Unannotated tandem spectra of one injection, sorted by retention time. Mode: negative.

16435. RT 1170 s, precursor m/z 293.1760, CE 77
#MZ  Height
71.014  0.08
96.961  0.04
192.116  0.08
193.160  0.04
220.147  0.50
221.155  1.00
236.075  0.02
236.106  0.71
274.882  0.03
293.179  0.05

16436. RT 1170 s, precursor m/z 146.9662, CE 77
#MZ  Height
61.988  1.00
65.015  0.04
93.130  0.04
100.878  0.04
113.989  0.04

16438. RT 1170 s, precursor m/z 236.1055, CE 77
#MZ  Height
167.163  0.42
177.092  0.84
192.116  0.98
236.106  1.00

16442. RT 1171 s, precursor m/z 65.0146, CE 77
#MZ  Height
64.007  0.06
65.015  1.00

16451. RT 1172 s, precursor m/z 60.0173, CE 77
#MZ  Height
59.985  0.01
60.017  1.00

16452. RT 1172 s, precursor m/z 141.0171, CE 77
#MZ  Height
57.453  0.03
59.014  1.00
66.969  0.03
67.414  0.03
75.215  0.03
92.155  0.03
116.696  0.03

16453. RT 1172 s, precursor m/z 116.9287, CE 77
#MZ  Height
53.003  0.02
57.072  0.02
99.926  0.34
116.929  1.00

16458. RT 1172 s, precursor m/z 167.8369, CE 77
#MZ  Height
74.020  0.07
127.894  0.07
132.868  1.00
167.838  0.14

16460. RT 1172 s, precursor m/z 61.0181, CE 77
#MZ  Height
60.993  0.02
61.018  1.00

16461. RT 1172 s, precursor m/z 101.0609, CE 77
#MZ  Height
83.765  0.05
101.061  1.00

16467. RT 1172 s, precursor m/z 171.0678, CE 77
#MZ  Height
94.907  0.53
171.068  1.00

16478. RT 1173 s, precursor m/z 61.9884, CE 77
#MZ  Height
45.994  0.07
61.988  1.00

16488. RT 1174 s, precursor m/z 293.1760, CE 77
#MZ  Height
71.014  0.05
96.960  0.04
148.053  0.02
177.092  0.02
192.116  0.06
193.159  0.03
218.095  0.03
220.147  0.53
221.155  1.00
236.105  0.58
274.882  0.04
293.179  0.04

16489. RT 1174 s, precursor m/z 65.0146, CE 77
#MZ  Height
64.007  0.02
65.015  1.00

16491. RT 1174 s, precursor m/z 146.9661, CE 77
#MZ  Height
60.189  0.04
61.988  1.00
64.952  0.04
75.677  0.04
125.624  0.04
140.566  0.04

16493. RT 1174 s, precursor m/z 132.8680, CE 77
#MZ  Height
41.929  0.08
64.914  0.08
65.015  0.10
84.928  0.07
106.042  0.12
132.868  1.00

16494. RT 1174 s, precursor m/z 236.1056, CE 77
#MZ  Height
65.033  0.32
116.929  0.44
140.910  0.30
177.092  0.60
192.116  0.91
236.105  1.00

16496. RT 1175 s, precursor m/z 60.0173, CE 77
#MZ  Height
59.014  0.01
59.985  0.01
60.017  1.00

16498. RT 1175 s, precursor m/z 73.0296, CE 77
#MZ  Height
66.768  0.02
73.030  1.00

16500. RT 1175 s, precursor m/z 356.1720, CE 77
#MZ  Height
53.645  1.00
55.484  0.92
84.081  0.91
200.592  0.90
298.262  0.79

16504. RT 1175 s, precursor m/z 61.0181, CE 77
#MZ  Height
60.993  0.02
61.018  1.00

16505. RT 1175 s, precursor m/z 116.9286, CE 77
#MZ  Height
55.068  0.02
66.608  0.02
70.177  0.02
99.646  0.02
99.926  0.39
116.929  1.00

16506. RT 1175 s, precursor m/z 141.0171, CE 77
#MZ  Height
43.429  0.04
45.461  0.03
53.202  0.03
59.014  1.00
69.543  0.04
113.070  0.05

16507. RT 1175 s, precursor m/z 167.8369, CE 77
#MZ  Height
42.648  0.06
54.945  0.06
67.266  0.06
132.868  1.00
167.837  0.07

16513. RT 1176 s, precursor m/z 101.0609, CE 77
#MZ  Height
42.946  0.04
101.061  1.00

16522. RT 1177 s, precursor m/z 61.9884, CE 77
#MZ  Height
45.994  0.06
61.988  1.00

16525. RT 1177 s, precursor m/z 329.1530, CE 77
#MZ  Height
96.084  0.69
98.004  0.72
206.158  0.77
236.107  1.00

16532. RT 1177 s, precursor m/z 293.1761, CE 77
#MZ  Height
71.014  0.05
96.960  0.04
192.116  0.07
193.161  0.04
220.147  0.54
221.155  1.00
236.106  0.62
274.883  0.04
293.179  0.03

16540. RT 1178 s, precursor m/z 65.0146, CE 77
#MZ  Height
64.007  0.03
65.015  1.00

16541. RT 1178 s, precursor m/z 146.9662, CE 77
#MZ  Height
45.994  0.05
61.988  1.00
66.183  0.04
113.031  0.04

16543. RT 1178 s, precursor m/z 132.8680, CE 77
#MZ  Height
72.675  0.06
80.185  0.06
86.136  0.06
94.839  0.06
95.328  0.07
96.414  0.06
122.734  0.06
128.911  0.07
132.868  1.00

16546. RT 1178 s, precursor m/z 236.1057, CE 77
#MZ  Height
116.928  0.32
150.871  0.22
155.954  0.20
177.093  0.41
192.115  0.44
218.094  0.27
236.105  1.00

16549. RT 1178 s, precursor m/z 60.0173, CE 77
#MZ  Height
59.014  0.01
59.986  0.01
60.017  1.00

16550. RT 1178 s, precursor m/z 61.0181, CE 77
#MZ  Height
60.993  0.02
61.018  1.00

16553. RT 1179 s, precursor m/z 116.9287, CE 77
#MZ  Height
44.049  0.02
90.010  0.05
90.016  0.02
99.926  0.40
116.929  1.00

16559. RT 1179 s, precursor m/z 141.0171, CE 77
#MZ  Height
59.014  1.00
137.853  0.03

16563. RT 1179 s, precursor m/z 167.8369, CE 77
#MZ  Height
49.979  0.05
64.365  0.06
64.735  0.05
73.835  0.06
132.868  1.00
167.837  0.14

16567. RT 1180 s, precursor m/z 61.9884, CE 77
#MZ  Height
45.994  0.07
61.988  1.00

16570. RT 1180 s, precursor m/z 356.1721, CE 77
#MZ  Height
63.179  1.00
68.341  0.81
105.594  0.93
105.684  0.82
173.178  0.89
184.163  0.90
259.606  0.84
312.967  0.85

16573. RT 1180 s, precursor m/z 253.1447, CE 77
#MZ  Height
122.876  0.45
203.985  0.48
209.155  1.00

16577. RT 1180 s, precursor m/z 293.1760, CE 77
#MZ  Height
71.014  0.05
96.961  0.04
192.116  0.08
193.160  0.02
218.096  0.03
220.147  0.51
221.155  1.00
236.106  0.59
274.881  0.05
293.179  0.04

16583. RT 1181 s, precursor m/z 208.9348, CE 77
#MZ  Height
53.992  1.00
66.433  0.91

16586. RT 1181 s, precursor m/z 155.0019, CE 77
#MZ  Height
76.970  1.00

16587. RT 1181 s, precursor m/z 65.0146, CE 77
#MZ  Height
64.007  0.04
65.015  1.00

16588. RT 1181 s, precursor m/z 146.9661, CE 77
#MZ  Height
41.522  0.04
45.993  0.05
48.108  0.04
61.988  1.00
69.989  0.04
111.618  0.04

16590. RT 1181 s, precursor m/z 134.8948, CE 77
#MZ  Height
99.926  0.11
101.860  0.06
134.895  1.00

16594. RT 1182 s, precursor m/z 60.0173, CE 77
#MZ  Height
59.014  0.01
59.985  0.01
60.017  1.00

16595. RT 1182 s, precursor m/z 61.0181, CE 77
#MZ  Height
60.993  0.02
61.018  1.00

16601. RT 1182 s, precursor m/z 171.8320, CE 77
#MZ  Height
41.855  0.13
42.505  0.12
43.549  0.14
70.629  0.14
134.866  1.00
136.863  0.85

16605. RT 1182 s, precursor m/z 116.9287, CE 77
#MZ  Height
47.770  0.01
63.831  0.01
71.680  0.02
90.010  0.02
99.926  0.36
107.810  0.01
116.929  1.00

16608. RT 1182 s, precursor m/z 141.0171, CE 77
#MZ  Height
43.481  0.03
57.153  0.03
59.014  1.00
97.199  0.03
98.341  0.03
107.917  0.03

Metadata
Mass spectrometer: Thermo Orbitrap Exploris 240
Run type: blank
Run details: material: Bacterial cells
Data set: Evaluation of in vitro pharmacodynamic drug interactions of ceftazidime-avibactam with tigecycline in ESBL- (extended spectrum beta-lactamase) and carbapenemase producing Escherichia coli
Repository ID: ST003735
